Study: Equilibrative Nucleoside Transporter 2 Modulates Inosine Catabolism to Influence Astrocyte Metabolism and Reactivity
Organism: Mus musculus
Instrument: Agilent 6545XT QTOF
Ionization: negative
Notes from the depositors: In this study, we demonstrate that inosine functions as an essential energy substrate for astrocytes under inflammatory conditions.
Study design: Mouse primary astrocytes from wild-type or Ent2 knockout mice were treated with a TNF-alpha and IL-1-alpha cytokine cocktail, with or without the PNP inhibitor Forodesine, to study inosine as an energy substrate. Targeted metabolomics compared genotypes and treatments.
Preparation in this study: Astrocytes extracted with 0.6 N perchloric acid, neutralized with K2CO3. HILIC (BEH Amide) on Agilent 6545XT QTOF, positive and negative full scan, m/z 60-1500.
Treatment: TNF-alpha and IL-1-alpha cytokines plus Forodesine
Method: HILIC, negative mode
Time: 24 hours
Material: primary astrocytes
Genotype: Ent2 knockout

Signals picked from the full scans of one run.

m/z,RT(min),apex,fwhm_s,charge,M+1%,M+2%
217.9,1.21,2.4e3,5,-,-,-
198.9,1.21,1.9e3,4,-,-,-
200.9,1.21,9.5e2,4,-,-,-
456.8,1.21,5.2e2,3,-,-,-
449.9,1.21,4.4e2,2,-,-,-
220.9,1.22,2.2e4,5,-,-,-
222.9,1.22,1.2e4,5,-,-,-
69.0,1.23,7.4e3,19,-,-,-
236.9,1.23,3.7e3,5,-,-,-
224.9,1.23,1.7e3,6,-,-,-
201.0,1.23,7.4e2,5,-,-,-
482.7,1.23,4.6e2,3,-,-,-
83.0,1.23,2.4e5,5,-,-,-
85.0,1.23,5.9e4,5,-,-,-
98.9,1.24,3.5e6,5,1,0,-
100.9,1.24,1.0e6,5,1,0,-
238.9,1.24,2.6e3,5,-,-,-
342.8,1.24,4.1e2,3,-,-,-
67.0,1.25,1.1e4,5,-,-,-
114.0,1.25,6.2e3,4,-,-,-
239.0,1.25,5.7e2,7,-,-,-
69.0,1.26,3.5e3,6,-,-,-
77.0,1.26,3.4e3,5,-,-,-
283.3,1.26,6.3e2,3,-,-,-
354.0,1.26,5.4e2,3,-,-,-
62.0,1.27,8.0e3,4,-,-,-
249.0,1.27,2.4e3,22,-,-,-
255.2,1.27,2.3e3,4,1,22,-
59.0,1.27,1.3e3,5,-,-,-
183.9,1.27,9.3e2,3,-,-,-
113.0,1.27,6.6e2,8,-,-,-
229.0,1.28,4.8e3,2,-,-,-
199.2,1.28,3.7e3,2,-,-,-
344.0,1.28,3.0e3,2,-,-,-
141.0,1.28,1.6e3,5,-,-,-
227.1,1.28,5.0e2,3,-,-,-
146.0,1.28,6.7e2,5,-,-,-
75.0,1.29,2.7e4,2,-,-,-
500.3,1.29,1.3e3,2,-,-,-
77.0,1.29,1.0e3,2,-,-,-
318.9,1.30,2.0e3,3,-,-,-
83.0,1.30,1.6e3,1,-,-,-
134.0,1.30,1.1e3,3,-,-,-
316.9,1.31,3.2e3,3,-,-,-
242.2,1.38,4.8e2,2,-,-,-
171.1,1.42,4.4e2,8,-,-,-
80.9,1.46,1.4e3,6,-,-,-
229.0,1.46,7.6e2,5,-,-,-
78.9,1.48,9.9e2,7,-,-,-
344.0,1.49,8.3e2,8,-,-,-
124.0,1.50,2.6e3,8,-,-,-
80.0,1.51,7.6e2,7,-,-,-
148.0,1.51,3.8e2,5,-,-,-
239.0,1.52,1.4e4,7,1,6,7
208.0,1.52,4.3e2,6,-,-,-
130.0,1.53,1.6e3,8,-,-,-
134.0,1.67,1.5e3,10,-,-,-
141.0,1.73,1.5e3,17,-,-,-
119.0,1.73,7.3e2,44,-,-,-
201.0,1.77,4.4e2,34,-,-,-
77.0,1.77,5.0e2,14,-,-,-
121.0,1.79,1.1e3,31,-,-,-
165.0,1.81,3.9e2,15,-,-,-
217.0,1.82,3.9e2,16,-,-,-
135.0,1.83,1.4e3,7,-,-,-
198.0,1.87,5.5e3,4,1,11,-
72.0,1.87,3.9e2,2,-,-,-
103.0,1.87,3.8e2,3,-,-,-
92.9,1.87,2.8e3,3,-,-,-
94.9,1.87,1.4e3,3,-,-,-
135.0,1.87,1.4e3,3,-,-,-
166.0,1.87,1.3e3,2,-,-,-
146.0,1.87,9.1e2,2,-,-,-
223.0,1.87,6.6e2,3,-,-,-
237.0,1.87,5.6e2,8,-,-,-
136.9,1.87,5.4e2,3,-,-,-
190.0,1.87,4.8e2,3,-,-,-
258.9,1.88,3.2e3,2,-,-,-
200.0,1.88,2.3e3,5,-,-,-
233.1,1.88,1.0e3,2,-,-,-
189.0,1.88,8.4e2,2,-,-,-
181.0,1.88,6.7e2,7,-,-,-
257.9,1.88,6.6e2,4,-,-,-
88.0,1.88,4.9e2,2,-,-,-
234.0,1.89,6.3e2,2,-,-,-
97.0,1.90,1.8e3,11,-,-,-
199.0,1.90,1.6e3,3,-,-,-
199.0,2.07,8.5e2,4,-,-,-
134.9,2.09,8.0e2,2,-,-,-
258.9,2.10,3.4e3,5,1,18,9
257.9,2.10,8.6e2,4,-,-,-
97.0,2.10,4.5e2,4,-,-,-
203.0,2.10,4.4e2,2,-,-,-
99.9,2.10,4.0e2,6,-,-,-
232.9,2.11,5.7e2,4,-,-,-
98.9,2.12,2.5e5,32,1,0,25
83.0,2.12,1.6e4,8,-,-,-
85.0,2.12,4.8e3,8,-,-,-
92.9,2.12,2.0e3,9,-,-,-
146.0,2.12,1.5e3,3,-,-,-
94.9,2.12,1.2e3,8,-,-,-
134.9,2.12,1.0e3,7,-,-,-
136.9,2.12,4.6e2,5,-,-,-
130.9,2.12,4.1e2,2,-,-,-
157.0,2.14,9.1e2,7,-,-,-
67.0,2.14,8.3e2,10,-,-,-
219.0,2.14,4.6e2,5,-,-,-
175.1,2.15,4.7e2,5,-,-,-
118.0,2.16,4.8e2,6,-,-,-
267.1,2.19,3.1e3,13,1,12,-
164.1,2.23,7.4e2,7,-,-,-
89.0,2.24,1.1e3,6,-,-,-
135.0,2.27,4.9e2,13,-,-,-
88.0,2.33,4.2e2,2,-,-,-
159.1,2.35,1.7e3,5,-,-,-
260.1,2.36,4.5e3,5,1,12,-
355.1,2.36,7.8e2,11,-,-,-
216.1,2.37,2.2e3,5,-,-,-
218.1,2.38,2.2e3,5,-,-,-
141.0,2.41,6.3e2,7,-,-,-
173.0,2.41,4.5e2,23,-,-,-
65.0,2.42,6.3e2,13,-,-,-
130.1,2.44,1.8e3,16,-,-,-
197.0,2.47,2.0e3,5,-,-,-
72.0,2.47,9.1e2,7,-,-,-
89.0,2.47,4.1e2,4,-,-,-
214.0,2.48,5.8e4,4,1,6,22
117.0,2.48,1.1e3,5,-,-,-
140.0,2.48,5.3e2,4,-,-,-
236.0,2.48,4.9e2,5,-,-,-
127.0,2.49,4.8e2,5,-,-,-
451.0,2.49,4.4e2,2,-,-,-
153.0,2.49,3.9e2,5,-,-,-
134.1,2.50,6.2e2,8,-,-,-
151.0,2.52,1.9e3,5,-,-,-
328.0,2.54,3.3e3,3,-,-,-
219.0,2.54,9.8e2,3,-,-,-
148.0,2.54,9.7e2,3,-,-,-
212.0,2.55,9.8e2,3,-,-,-
334.1,2.55,5.8e2,3,-,-,-
74.0,2.57,4.6e2,2,-,-,-
128.0,2.57,8.3e3,3,1,7,-
237.1,2.57,3.1e3,3,-,-,-
146.0,2.57,6.3e2,3,-,-,-
84.0,2.57,4.1e2,2,-,-,-
165.0,2.62,9.8e2,27,-,-,-
199.0,2.62,9.0e2,3,-,-,-
121.0,2.64,3.0e3,46,-,-,-
77.0,2.66,2.1e3,68,-,-,-
287.0,2.70,4.1e2,9,-,-,-
249.0,2.71,1.4e3,8,-,-,-
77.0,2.71,1.4e3,25,-,-,-
146.0,2.71,1.4e3,33,-,-,-
190.0,2.74,5.5e2,37,-,-,-
271.0,2.81,2.2e3,12,-,-,-
352.1,2.86,2.2e3,2,-,-,-
206.0,2.86,6.6e2,4,-,-,-
180.1,2.91,5.6e2,9,-,-,-
249.0,2.92,1.8e3,68,-,-,-
141.0,2.92,4.1e2,11,-,-,-
85.0,2.93,8.7e2,5,-,-,-
173.0,2.93,4.9e2,13,-,-,-
116.1,2.95,7.3e2,9,-,-,-
287.0,2.97,3.9e2,9,-,-,-
271.0,3.00,2.4e3,13,-,-,-
237.1,3.01,9.0e2,4,-,-,-
128.0,3.03,4.0e3,5,-,-,-
124.0,3.05,1.1e5,6,1,2,2
80.0,3.05,4.0e4,5,-,-,-
249.0,3.05,2.7e3,5,-,-,-
82.0,3.05,1.5e3,6,-,-,-
146.0,3.07,4.5e2,3,-,-,-
206.0,3.11,4.2e2,4,-,-,-
114.1,3.13,1.1e3,11,-,-,-
217.0,3.14,1.3e3,14,-,-,-
201.0,3.15,1.0e3,23,-,-,-
199.0,3.15,6.7e2,6,-,-,-
181.1,3.16,8.5e2,8,-,-,-
173.0,3.19,9.5e2,8,-,-,-
187.1,3.19,7.5e2,4,-,-,-
154.9,3.20,6.5e2,7,-,-,-
95.0,3.21,6.5e2,56,-,-,-
135.0,3.21,4.4e2,5,-,-,-
116.9,3.24,4.1e2,5,-,-,-
350.9,3.25,7.3e2,2,-,-,-
119.0,3.26,3.3e3,2,-,-,-
294.9,3.26,1.6e3,3,-,-,-
546.8,3.26,7.2e2,2,-,-,-
392.9,3.26,2.9e3,4,-,-,-
141.0,3.26,2.7e3,4,-,-,-
490.9,3.26,2.1e3,4,-,-,-
115.0,3.26,1.3e3,7,-,-,-
394.9,3.26,9.1e2,3,-,-,-
492.9,3.26,8.4e2,4,-,-,-
159.0,3.26,7.7e2,5,-,-,-
644.8,3.26,6.4e2,3,-,-,-
842.7,3.27,4.7e2,5,-,-,-
744.8,3.27,3.8e2,4,-,-,-
590.8,3.28,1.5e3,9,-,-,-
742.8,3.28,5.7e2,5,-,-,-
